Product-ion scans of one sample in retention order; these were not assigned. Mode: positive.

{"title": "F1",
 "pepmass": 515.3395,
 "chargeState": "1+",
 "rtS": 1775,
 "mz": [347.1429, 385.1905, 403.2035, 441.2556, 459.2660, 497.3143],
 "intensity": [4, 5, 30, 31, 100, 3]}

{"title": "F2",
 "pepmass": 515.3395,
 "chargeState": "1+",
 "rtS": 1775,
 "mz": [441.2986, 459.3489, 497.4381],
 "intensity": [17, 100, 12]}

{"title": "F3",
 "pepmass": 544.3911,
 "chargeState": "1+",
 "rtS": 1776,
 "mz": [104.1071, 184.0732, 227.0822, 255.7927, 293.1595, 314.8252, 371.2965, 374.1256, 401.2242, 437.7489, 457.2885, 485.2633, 526.3422],
 "intensity": [38, 100, 7, 4, 5, 5, 4, 4, 18, 4, 8, 12, 6]}

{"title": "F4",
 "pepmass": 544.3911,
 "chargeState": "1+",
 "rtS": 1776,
 "mz": [184.0134, 399.3808, 401.3240, 413.1394, 413.9694, 456.3052, 457.4081, 463.3561, 481.3600, 484.3557, 485.3436, 486.4765, 488.2804, 499.3963, 500.5053, 507.6064, 508.4462, 509.4557, 526.3185, 527.4464, 528.6051, 536.1124],
 "intensity": [15, 3, 4, 2, 2, 3, 46, 2, 6, 6, 5, 8, 10, 3, 2, 3, 4, 4, 100, 24, 3, 2]}

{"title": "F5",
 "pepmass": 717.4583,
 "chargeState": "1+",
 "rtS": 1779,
 "mz": [184.0768, 191.1296, 410.2744, 532.3687, 588.3091, 643.6892, 644.4590, 659.6824, 698.6844, 699.8160, 700.5282],
 "intensity": [5, 5, 3, 4, 3, 3, 23, 2, 2, 23, 100]}

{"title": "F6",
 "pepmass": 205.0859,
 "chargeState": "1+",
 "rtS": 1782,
 "mz": [91.0223, 135.1160, 163.9681, 187.1100, 205.0875],
 "intensity": [28, 57, 52, 42, 100]}

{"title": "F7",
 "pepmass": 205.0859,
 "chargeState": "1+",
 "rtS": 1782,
 "mz": [121.0774, 135.1590, 147.1035, 149.0362, 164.0833, 187.1557],
 "intensity": [3, 10, 7, 100, 16, 4]}

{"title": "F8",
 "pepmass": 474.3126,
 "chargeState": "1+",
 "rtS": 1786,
 "mz": [331.2881, 417.3515, 418.3178, 439.3811, 456.6548, 457.4305],
 "intensity": [2, 3, 35, 3, 12, 100]}

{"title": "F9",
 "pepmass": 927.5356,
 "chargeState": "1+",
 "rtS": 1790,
 "mz": [614.5143, 643.6910, 667.6240, 752.4109, 758.5701, 783.7229, 786.0400, 790.7874, 825.5586, 841.7025, 842.7003, 863.7751, 865.5957, 867.6949, 868.9342, 869.7112, 874.7006, 884.8331, 891.8944, 895.7584, 909.7317, 910.6141],
 "intensity": [14, 8, 33, 8, 8, 11, 10, 8, 11, 17, 11, 9, 11, 12, 11, 8, 8, 8, 17, 9, 100, 18]}

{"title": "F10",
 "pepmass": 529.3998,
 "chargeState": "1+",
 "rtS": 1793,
 "mz": [270.3167, 279.2590, 323.3184, 381.3903, 391.3979, 395.4529, 397.3122, 398.4539, 403.3352, 441.2074, 445.5239, 465.6593, 466.4269, 469.4540, 471.3940, 473.3672, 476.5341, 493.4460, 494.4593, 511.4957, 512.5201, 520.8103],
 "intensity": [5, 5, 7, 4, 5, 4, 4, 8, 5, 6, 5, 4, 4, 10, 15, 15, 5, 22, 7, 100, 16, 7]}

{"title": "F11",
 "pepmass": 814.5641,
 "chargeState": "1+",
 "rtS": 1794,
 "mz": [184.0702, 629.6722, 673.6383, 714.5913, 755.6934, 778.6998, 796.7128],
 "intensity": [11, 11, 7, 2, 5, 3, 100]}

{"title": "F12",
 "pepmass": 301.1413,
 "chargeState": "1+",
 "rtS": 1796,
 "mz": [101.1129, 125.0761, 177.1738, 191.2454, 203.2351, 205.0850, 223.1598, 231.2162, 235.2124, 239.8922, 241.0570, 245.1159, 255.1529, 256.0276, 257.3224, 259.2619, 265.3025, 269.1443, 282.2939, 283.2819, 284.3205, 296.1094],
 "intensity": [11, 18, 15, 10, 34, 6, 10, 11, 7, 20, 25, 39, 23, 8, 8, 16, 27, 11, 37, 100, 47, 12]}

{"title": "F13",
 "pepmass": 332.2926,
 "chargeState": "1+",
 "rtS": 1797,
 "mz": [113.0923, 164.1606, 167.2036, 169.1045, 177.2020, 220.1654, 229.1975, 247.2908, 248.2140, 249.9466, 251.2728, 255.2459, 272.2942, 273.2246, 276.2227, 285.7209, 287.1507, 287.8550, 297.2011, 304.2249, 315.3362],
 "intensity": [10, 23, 7, 14, 11, 10, 9, 14, 22, 6, 10, 14, 18, 12, 12, 7, 21, 7, 13, 9, 100]}

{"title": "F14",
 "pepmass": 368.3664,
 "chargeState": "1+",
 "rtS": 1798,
 "mz": [319.3987, 322.3100, 327.2429, 333.4047, 350.4237, 351.3858],
 "intensity": [7, 3, 6, 4, 100, 12]}

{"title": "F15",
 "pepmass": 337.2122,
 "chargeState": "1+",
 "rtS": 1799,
 "mz": [109.1214, 123.1261, 137.1075, 151.1413, 169.1323, 179.2010, 183.1613, 193.2017, 197.1979, 207.2233, 211.2389, 221.2813, 225.2047, 239.2688, 253.2845, 263.2683, 267.2625, 277.3297, 281.2664, 291.2723, 301.3736, 319.3453],
 "intensity": [8, 5, 8, 10, 6, 7, 7, 8, 9, 10, 9, 6, 9, 9, 8, 9, 9, 7, 8, 15, 9, 100]}

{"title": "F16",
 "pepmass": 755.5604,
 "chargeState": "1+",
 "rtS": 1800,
 "mz": [184.0986, 285.3576, 435.3321, 515.5164, 572.5297, 596.6377, 614.5862, 631.6788, 642.6666, 657.6829, 667.4465, 695.5840, 696.6101, 697.6072, 699.6746, 711.5604, 712.7712, 719.7211, 737.4834, 738.5350, 746.9176, 755.5635],
 "intensity": [17, 5, 6, 6, 18, 16, 14, 7, 7, 15, 6, 15, 83, 22, 6, 6, 8, 8, 62, 17, 10, 100]}

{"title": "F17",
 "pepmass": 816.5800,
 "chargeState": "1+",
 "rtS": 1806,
 "mz": [184.0278, 631.7023, 675.6104, 676.5608, 716.6093, 780.6899, 798.6508, 799.3798, 816.5730],
 "intensity": [10, 3, 4, 11, 18, 3, 100, 4, 5]}

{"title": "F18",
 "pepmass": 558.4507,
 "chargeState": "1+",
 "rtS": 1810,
 "mz": [95.0857, 102.1280, 120.9662, 133.0863, 164.0080, 270.3158, 395.3522, 497.2994, 515.3103, 522.4417, 558.4520],
 "intensity": [2, 4, 4, 5, 3, 7, 10, 11, 100, 3, 13]}

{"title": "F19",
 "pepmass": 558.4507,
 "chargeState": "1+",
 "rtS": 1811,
 "mz": [397.3238, 417.5024, 425.3861, 458.7851, 470.6833, 482.5846, 495.5336, 497.4529, 498.6062, 499.3409, 500.5068, 502.5749, 513.5789, 515.3554, 516.3472, 522.5555, 523.5958, 539.7089, 540.5640, 541.5176, 549.7222, 550.4957],
 "intensity": [9, 11, 8, 6, 6, 8, 9, 98, 18, 13, 11, 8, 7, 94, 17, 17, 7, 7, 100, 93, 23, 6]}

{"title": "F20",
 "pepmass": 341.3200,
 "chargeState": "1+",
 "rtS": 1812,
 "mz": [96.1049, 97.0467, 109.1134, 112.0712, 114.0452, 153.1281, 154.1081, 155.0880, 170.1301, 171.0954, 187.1313, 228.2239, 228.8851, 267.3095, 281.3193, 285.2956, 305.3168, 313.3503, 323.3542, 324.2662],
 "intensity": [3, 3, 2, 8, 3, 10, 8, 26, 55, 6, 7, 100, 6, 4, 3, 7, 2, 6, 24, 3]}

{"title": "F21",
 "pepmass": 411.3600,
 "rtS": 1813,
 "mz": [143.1238, 323.3969, 351.3406, 355.3613, 369.3281, 393.4482, 394.4402],
 "intensity": [3, 2, 4, 6, 2, 100, 23]}

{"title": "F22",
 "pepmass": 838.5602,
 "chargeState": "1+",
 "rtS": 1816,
 "mz": [184.0409, 653.6596, 658.6423, 697.6367, 698.6005, 740.6049, 779.5911, 780.6292, 802.7786, 820.6798, 821.5798],
 "intensity": [8, 14, 3, 5, 3, 4, 21, 29, 4, 100, 3]}

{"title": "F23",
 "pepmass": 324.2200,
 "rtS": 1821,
 "mz": [95.0854, 97.1010, 109.1010, 110.1046, 113.0602, 114.1334, 123.1176, 125.1260, 125.1303, 149.0232, 266.7876, 286.3019, 306.1682, 306.2819, 307.8440],
 "intensity": [100, 43, 60, 48, 34, 26, 41, 26, 26, 52, 30, 38, 54, 39, 28]}

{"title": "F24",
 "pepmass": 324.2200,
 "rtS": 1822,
 "mz": [113.0410, 170.2173, 177.2261, 208.2476, 212.0577, 222.2830, 250.2669, 279.2461, 280.0622, 281.1953, 288.2519, 289.2375, 306.3633, 307.3505],
 "intensity": [3, 3, 3, 3, 2, 2, 3, 100, 7, 2, 3, 3, 42, 16]}

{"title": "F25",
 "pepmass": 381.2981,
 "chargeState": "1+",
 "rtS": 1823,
 "mz": [113.1135, 123.0907, 137.1825, 139.0510, 181.2088, 193.2005, 195.1587, 205.2427, 207.1981, 221.2607, 265.2914, 267.0899, 283.2881, 319.3283, 321.2634, 323.2743, 325.4015, 335.3323, 345.4112, 353.4039, 363.3482, 364.2783],
 "intensity": [3, 15, 6, 5, 2, 4, 3, 3, 3, 3, 5, 3, 3, 9, 9, 4, 6, 7, 14, 6, 100, 7]}

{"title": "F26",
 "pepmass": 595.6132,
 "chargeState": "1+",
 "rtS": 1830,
 "mz": [298.3683, 535.5091, 537.5497, 577.5198, 578.5447, 586.9429],
 "intensity": [100, 2, 3, 11, 7, 2]}

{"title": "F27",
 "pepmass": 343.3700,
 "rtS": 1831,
 "mz": [83.0975, 111.1132, 143.1580, 175.1405, 201.2429, 217.2648, 221.2585, 227.2678, 231.2281, 243.1647, 255.2643, 259.2039, 283.2431, 285.2408, 287.2888, 293.3226, 299.3694, 301.3252, 307.3074, 311.3240, 325.3357, 326.3132],
 "intensity": [5, 5, 5, 5, 9, 5, 8, 7, 7, 7, 5, 11, 19, 5, 27, 16, 15, 5, 6, 54, 100, 17]}

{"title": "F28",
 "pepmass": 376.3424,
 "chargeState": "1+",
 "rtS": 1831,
 "mz": [95.0863, 95.8642, 149.0588, 156.1385, 171.0447, 251.1829, 261.0384, 270.9392, 293.1862, 302.1848, 335.7626, 358.2268, 358.3061, 358.3495],
 "intensity": [29, 17, 28, 100, 19, 16, 22, 21, 55, 71, 19, 23, 28, 28]}

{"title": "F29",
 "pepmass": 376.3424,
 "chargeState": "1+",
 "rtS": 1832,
 "mz": [138.9845, 169.1846, 218.2111, 244.2363, 250.2319, 253.2292, 262.3105, 273.3273, 287.3350, 301.2820, 313.3879, 317.2930, 319.3781, 320.2695, 321.2239, 325.2800, 331.3970, 341.3593, 345.2546, 358.3287, 359.3889, 367.8455],
 "intensity": [4, 7, 3, 4, 9, 3, 5, 5, 5, 4, 12, 11, 5, 11, 5, 4, 7, 16, 4, 87, 100, 9]}

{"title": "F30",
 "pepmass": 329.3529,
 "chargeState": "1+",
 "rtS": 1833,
 "mz": [135.1618, 137.1343, 149.1012, 175.0917, 181.1690, 183.1499, 197.2281, 203.1886, 209.1723, 219.1412, 251.1271, 253.0619, 255.2499, 268.3166, 270.3366, 271.2805, 283.3445, 284.3544, 285.3080, 300.3090, 301.3765, 311.3827],
 "intensity": [9, 13, 7, 9, 9, 16, 20, 14, 14, 8, 24, 61, 35, 18, 8, 8, 13, 75, 19, 8, 21, 100]}

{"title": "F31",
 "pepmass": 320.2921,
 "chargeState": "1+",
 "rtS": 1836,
 "mz": [119.1527, 137.1719, 138.9039, 152.1158, 157.1371, 165.1730, 168.1052, 180.2240, 193.7895, 196.0167, 221.9767, 246.2967, 257.0325, 259.3097, 263.3208, 265.1638, 277.7122, 284.9282, 290.8763, 293.2939, 302.3235, 303.3071],
 "intensity": [3, 3, 4, 18, 5, 4, 4, 11, 16, 5, 13, 9, 4, 4, 13, 5, 4, 15, 9, 7, 100, 44]}

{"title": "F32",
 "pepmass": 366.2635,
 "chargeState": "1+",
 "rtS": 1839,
 "mz": [137.1513, 141.1604, 212.2682, 222.2698, 240.2833, 245.2417, 254.2806, 266.2437, 279.3207, 282.3518, 289.3598, 306.3344, 307.2014, 309.2615, 310.3698, 322.3608, 324.3834, 330.3833, 331.3593, 338.4028, 348.3569, 349.3431],
 "intensity": [5, 4, 5, 4, 9, 5, 7, 3, 3, 8, 4, 10, 7, 6, 12, 7, 11, 7, 12, 41, 100, 27]}

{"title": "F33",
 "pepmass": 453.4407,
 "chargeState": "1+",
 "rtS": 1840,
 "mz": [153.1969, 155.1304, 169.1414, 170.1135, 171.1695, 187.2184, 191.1995, 205.1962, 233.1825, 327.3015, 340.3568, 341.3209, 365.3766, 379.3667, 393.3099, 394.3757, 397.4300, 409.3173, 411.2594, 435.4247, 436.4053, 444.9513],
 "intensity": [5, 8, 4, 9, 5, 13, 6, 6, 13, 9, 58, 9, 6, 4, 13, 7, 6, 4, 5, 100, 40, 18]}

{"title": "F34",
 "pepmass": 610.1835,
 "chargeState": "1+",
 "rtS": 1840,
 "mz": [149.0448, 167.0555, 184.0730, 221.0842, 225.0428, 239.0947, 266.9992, 281.0513, 283.2632, 285.0097, 299.0619, 344.9762, 355.0699, 400.9844, 415.0369, 418.9953],
 "intensity": [17, 4, 3, 30, 2, 13, 4, 14, 6, 29, 19, 5, 100, 12, 9, 7]}

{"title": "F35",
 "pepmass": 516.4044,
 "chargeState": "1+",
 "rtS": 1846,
 "mz": [95.0854, 109.1016, 121.1014, 123.1175, 135.0800, 149.0593, 163.1485, 177.8806, 197.0362, 209.1532, 233.1509, 251.1626, 291.0777, 292.0822, 347.1412, 348.1443, 386.2002, 403.2031, 404.2066, 442.2589, 459.2631, 460.2691],
 "intensity": [2, 4, 4, 3, 3, 3, 2, 2, 3, 4, 2, 3, 7, 3, 25, 34, 3, 34, 100, 2, 3, 16]}

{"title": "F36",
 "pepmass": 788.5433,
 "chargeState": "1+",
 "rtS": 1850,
 "mz": [184.0897, 603.6689, 688.5786, 711.6458, 770.6708, 771.7495],
 "intensity": [56, 14, 10, 10, 100, 2]}

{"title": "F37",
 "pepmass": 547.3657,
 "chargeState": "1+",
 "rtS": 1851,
 "mz": [380.3872, 417.4648, 433.5117, 435.4522, 441.4396, 445.3652, 459.4405, 471.5103, 485.5885, 486.8168, 487.4554, 488.4189, 489.4668, 491.3921, 502.5948, 503.5693, 511.7376, 512.5618, 528.9283, 529.6259, 530.5206, 539.0243],
 "intensity": [5, 7, 5, 9, 5, 6, 8, 10, 5, 7, 45, 32, 22, 7, 7, 12, 16, 7, 33, 100, 78, 8]}

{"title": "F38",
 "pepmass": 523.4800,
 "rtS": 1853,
 "mz": [184.0775, 463.2811, 465.5591, 479.4599, 480.4491, 487.5596, 505.4346, 506.4695],
 "intensity": [16, 5, 7, 2, 4, 2, 36, 100]}

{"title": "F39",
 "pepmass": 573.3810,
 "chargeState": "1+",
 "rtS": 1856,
 "mz": [277.2539, 278.2237, 317.2680, 460.4109, 485.2995, 499.4463, 509.5363, 510.5634, 513.2458, 514.4034, 515.4518, 517.5637, 527.4965, 537.5272, 538.4283, 545.5065, 554.6666, 555.4880, 556.4809, 557.6277, 558.5610, 564.7518],
 "intensity": [11, 10, 10, 19, 11, 10, 10, 11, 30, 14, 34, 11, 23, 10, 14, 9, 50, 100, 79, 25, 17, 11]}

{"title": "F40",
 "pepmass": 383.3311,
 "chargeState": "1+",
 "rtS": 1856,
 "mz": [199.2502, 225.2362, 228.2224, 229.1216, 239.2464, 243.2218, 247.2415, 253.3112, 257.2101, 271.2896, 323.3564, 325.3409, 327.2845, 355.3999, 365.3433, 366.3374],
 "intensity": [3, 2, 4, 2, 3, 2, 5, 2, 4, 5, 13, 3, 3, 38, 100, 8]}

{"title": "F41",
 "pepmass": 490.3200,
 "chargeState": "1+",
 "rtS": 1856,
 "mz": [234.1575, 252.1673, 321.1254, 322.1283, 377.1878, 378.1914, 433.2509, 434.2536, 490.3148],
 "intensity": [3, 3, 9, 15, 39, 100, 4, 29, 2]}

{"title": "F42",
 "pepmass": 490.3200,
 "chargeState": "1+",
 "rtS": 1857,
 "mz": [377.2265, 378.3120, 433.3474, 434.3286, 472.4779, 473.4224],
 "intensity": [3, 7, 15, 100, 6, 37]}

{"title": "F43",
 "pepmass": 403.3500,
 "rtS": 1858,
 "mz": [175.1295, 176.1441, 248.2429, 272.3049, 291.1904, 343.4268, 347.2268, 348.2448, 365.4293, 366.4418, 367.4462, 383.4263, 384.4464, 385.4454, 386.3060],
 "intensity": [2, 2, 2, 2, 4, 2, 100, 3, 3, 22, 34, 2, 37, 62, 2]}

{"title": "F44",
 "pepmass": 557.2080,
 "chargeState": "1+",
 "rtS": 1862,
 "mz": [183.1156, 340.0160, 497.4116, 521.5974, 538.5444, 539.6462, 540.2747, 548.8845],
 "intensity": [14, 14, 3, 2, 10, 40, 100, 3]}

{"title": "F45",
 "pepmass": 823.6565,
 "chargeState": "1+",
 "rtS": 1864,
 "mz": [184.0617, 423.3704, 638.6243, 664.7188, 682.6738, 764.6996, 780.7529, 787.6023, 805.6456, 806.5269],
 "intensity": [4, 100, 2, 2, 13, 8, 2, 4, 41, 4]}

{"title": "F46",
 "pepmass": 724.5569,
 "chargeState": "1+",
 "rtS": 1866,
 "mz": [199.1983, 200.1394, 227.2231, 228.1504, 359.4351, 364.3279, 626.6768, 627.6151, 666.5896, 706.7837, 707.7283],
 "intensity": [72, 3, 100, 4, 3, 4, 5, 3, 3, 10, 10]}

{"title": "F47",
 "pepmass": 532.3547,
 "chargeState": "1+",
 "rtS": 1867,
 "mz": [364.4251, 420.4719, 445.3394, 447.4669, 451.4865, 455.4750, 469.4462, 471.4822, 472.5157, 473.4905, 474.5092, 475.5215, 476.4333, 487.3819, 491.3297, 497.4590, 500.4818, 504.4928, 514.5327, 515.5311, 516.4107, 523.7838],
 "intensity": [5, 5, 6, 4, 6, 8, 10, 7, 16, 13, 15, 11, 63, 15, 5, 13, 5, 4, 100, 67, 7, 13]}

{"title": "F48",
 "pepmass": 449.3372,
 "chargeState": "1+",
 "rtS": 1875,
 "mz": [109.1297, 123.0878, 151.1935, 165.1458, 275.3290, 309.3017, 323.3521, 333.2566, 349.4121, 361.3563, 375.4059, 387.3467, 389.3258, 391.4729, 393.2924, 403.4952, 407.4846, 413.3668, 431.4128, 432.3395, 433.1380],
 "intensity": [2, 4, 3, 2, 2, 2, 2, 2, 3, 4, 5, 2, 11, 35, 7, 8, 3, 10, 100, 9, 3]}

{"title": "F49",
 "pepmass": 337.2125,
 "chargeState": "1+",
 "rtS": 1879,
 "mz": [97.1271, 109.1169, 123.0930, 125.1191, 137.1205, 151.1398, 165.0961, 181.2063, 193.2374, 197.2208, 199.1833, 211.2309, 213.2352, 221.2093, 239.2111, 267.3120, 277.1542, 281.3038, 295.2571, 301.3578, 319.3863, 320.3815],
 "intensity": [4, 4, 3, 3, 4, 4, 4, 3, 5, 3, 4, 3, 3, 4, 5, 5, 4, 5, 3, 24, 64, 100]}

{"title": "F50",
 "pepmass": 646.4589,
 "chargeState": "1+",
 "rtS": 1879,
 "mz": [109.1003, 133.0863, 177.1129, 184.0731, 208.1690, 217.0723, 218.0774, 228.1539, 237.8979, 254.9166, 294.9569, 478.3300, 493.8561, 558.2325, 580.8833],
 "intensity": [5, 10, 7, 100, 6, 6, 8, 5, 5, 5, 4, 5, 4, 5, 5]}

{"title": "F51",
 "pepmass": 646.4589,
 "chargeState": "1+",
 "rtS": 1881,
 "mz": [184.0894, 262.2276, 329.1254, 380.3926, 449.4712, 505.5888, 515.5755, 516.6794, 534.5230, 545.4305, 559.8046, 572.7100, 586.5378, 588.5414, 600.6561, 602.5273, 610.5786, 611.5571, 614.4295, 628.5529, 629.5790, 637.4998],
 "intensity": [12, 9, 8, 9, 10, 9, 9, 9, 17, 10, 11, 9, 17, 12, 14, 60, 13, 19, 9, 100, 93, 33]}

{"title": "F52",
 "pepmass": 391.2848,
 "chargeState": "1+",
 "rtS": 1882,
 "mz": [113.0981, 149.0203, 149.8469, 167.0444, 251.2277, 261.0190, 279.1732, 321.2549, 335.3734, 372.9012],
 "intensity": [40, 90, 4, 21, 2, 30, 100, 2, 2, 2]}

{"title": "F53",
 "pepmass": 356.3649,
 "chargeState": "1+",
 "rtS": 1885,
 "mz": [90.0701, 170.1971, 171.1969, 209.2238, 231.2012, 282.2862, 295.2678, 296.3121, 297.2476, 298.3159, 301.1656, 310.3690, 311.3268, 313.1459, 314.2401, 320.2065, 324.3406, 325.2115, 327.7035, 338.3625, 339.2874, 348.2075],
 "intensity": [16, 5, 6, 3, 3, 7, 51, 14, 6, 4, 3, 7, 4, 4, 3, 3, 4, 3, 3, 100, 37, 2]}

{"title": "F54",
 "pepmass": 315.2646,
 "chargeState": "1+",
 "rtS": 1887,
 "mz": [124.1229, 171.1323, 187.2188, 203.2117, 297.3352],
 "intensity": [5, 100, 6, 3, 5]}

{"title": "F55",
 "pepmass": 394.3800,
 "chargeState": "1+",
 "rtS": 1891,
 "mz": [110.0933, 113.1121, 123.0696, 125.1361, 149.0956, 151.0929, 152.1610, 209.2188, 246.8729, 282.1758, 292.2044, 320.3077, 322.3474, 332.3343, 334.3471, 335.3634, 336.3473, 349.3547, 352.3591, 359.3227, 376.3466, 377.4106],
 "intensity": [4, 3, 6, 3, 3, 6, 4, 3, 3, 3, 4, 3, 3, 3, 12, 9, 19, 23, 9, 7, 100, 54]}

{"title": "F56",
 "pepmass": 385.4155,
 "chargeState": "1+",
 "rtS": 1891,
 "mz": [95.0857, 97.0650, 109.0648, 109.1017, 159.1171, 161.0961, 188.0831, 189.0910, 216.1146, 217.1223, 255.2097, 271.3174, 324.3263, 367.3378],
 "intensity": [4, 10, 12, 2, 3, 2, 10, 37, 3, 100, 2, 2, 8, 8]}

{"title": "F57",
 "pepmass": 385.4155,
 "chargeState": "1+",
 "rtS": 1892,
 "mz": [189.1261, 217.1804, 218.2177, 241.2968, 255.1668, 273.3091, 301.3160, 311.2886, 325.3673, 329.3617, 339.4102, 367.3871, 368.4238],
 "intensity": [9, 100, 6, 2, 3, 2, 2, 2, 6, 6, 3, 59, 12]}

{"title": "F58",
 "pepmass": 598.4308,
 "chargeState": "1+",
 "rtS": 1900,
 "mz": [301.2801, 405.4818, 413.3878, 471.5174, 473.4594, 478.1721, 535.4641, 537.3278, 538.6205, 539.5843, 540.5131, 545.4856, 552.8193, 553.6077, 554.5884, 562.6361, 563.5135, 566.6743, 579.4839, 580.5979, 581.5196, 590.2722],
 "intensity": [9, 90, 5, 7, 7, 5, 9, 6, 10, 6, 14, 82, 5, 13, 6, 10, 24, 8, 5, 60, 100, 5]}

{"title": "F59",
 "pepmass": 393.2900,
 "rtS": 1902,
 "mz": [109.1332, 113.1446, 114.1161, 137.1442, 149.0407, 150.0535, 151.0592, 155.0964, 165.2112, 167.0716, 168.0587, 169.0960, 263.2172, 279.2216, 280.2356, 281.2523, 319.3573, 333.4000, 337.3561, 357.4378, 375.4059, 376.3677],
 "intensity": [4, 40, 29, 4, 74, 68, 45, 3, 4, 15, 14, 12, 15, 17, 72, 100, 5, 3, 4, 5, 57, 10]}

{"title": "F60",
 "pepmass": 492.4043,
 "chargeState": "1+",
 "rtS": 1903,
 "mz": [125.9977, 361.2765, 391.3679, 404.4617, 405.3483, 407.4812, 418.3402, 419.4262, 429.3994, 432.3494, 433.3872, 447.4141, 448.4864, 450.4237, 456.5607, 457.4028, 460.5510, 474.5067, 475.4373, 476.3136, 483.4466, 484.5660],
 "intensity": [44, 3, 5, 3, 3, 3, 4, 4, 5, 17, 4, 25, 5, 4, 5, 3, 4, 100, 65, 4, 8, 3]}

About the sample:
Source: Mus musculus; MERS coronavirus
Acquired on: LTQ Orbitrap Velos
Preparation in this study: MPLEx chloroform/methanol extraction of lung homogenate; lipid (organic) phase analysed by LC-MS/MS on an LTQ Orbitrap Velos, positive mode, HSS T3 column.
Treatment: icMERS-CoV MA1 infection, 5x10^6 pfu
Strain: C57BL/6J-hDPP4
Time: day 7
Dose: 5x10^6 pfu
Method: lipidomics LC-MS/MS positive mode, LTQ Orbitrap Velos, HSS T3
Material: lung
Title: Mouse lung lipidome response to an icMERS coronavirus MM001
